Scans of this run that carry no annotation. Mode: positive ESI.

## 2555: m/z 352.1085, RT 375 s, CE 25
BIG PEAKS: 102.1282 | SMALL PEAKS: 204.8740	303.8532	337.3771

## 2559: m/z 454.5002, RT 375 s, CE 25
BIG PEAKS: 454.4993 | MID-SIZE PEAKS: 102.1282	103.1315	145.0478	266.0689

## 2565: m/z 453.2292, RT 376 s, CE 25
BIG PEAKS: 102.1282 | SMALL PEAKS: 133.0851	150.8172	316.8714

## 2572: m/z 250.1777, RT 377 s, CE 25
BIG PEAKS: 250.1783 | MID-SIZE PEAKS: 129.4218	151.9939	228.6579

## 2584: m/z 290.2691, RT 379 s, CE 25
BIG PEAKS: 290.2678 | MID-SIZE PEAKS: 120.8494	242.2480	268.8597 | SMALL PEAKS: 99.9110

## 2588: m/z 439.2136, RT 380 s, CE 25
BIG PEAKS: 88.1127	102.1283 | MID-SIZE PEAKS: 103.0372

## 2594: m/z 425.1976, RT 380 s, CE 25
BIG PEAKS: 88.1126	102.1282	220.9344	258.9142	268.8129	288.9216	320.1041

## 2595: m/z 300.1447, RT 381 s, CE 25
BIG PEAKS: 300.1451 | MID-SIZE PEAKS: 154.8058	287.1549 | SMALL PEAKS: 87.9797

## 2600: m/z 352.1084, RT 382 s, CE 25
BIG PEAKS: 102.1282 | MID-SIZE PEAKS: 174.8148	252.0469

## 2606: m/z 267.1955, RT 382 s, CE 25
BIG PEAKS: 90.8597	127.1123	133.1010	249.1857	267.1948

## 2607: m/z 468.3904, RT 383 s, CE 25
BIG PEAKS: 89.0607	93.5840	97.4821	119.7529	184.2061

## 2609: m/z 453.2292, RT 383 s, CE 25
BIG PEAKS: 102.1283 | SMALL PEAKS: 147.0186	247.2293	302.0976	322.3539	325.0460

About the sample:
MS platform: Thermo Q Exactive Orbitrap
Sample: method: positive ion mode; run type: pooled QC; sample source: Renal cancer cells (RCC4) Factor Value[Ion; material: Renal cancer cells (RCC4)
Data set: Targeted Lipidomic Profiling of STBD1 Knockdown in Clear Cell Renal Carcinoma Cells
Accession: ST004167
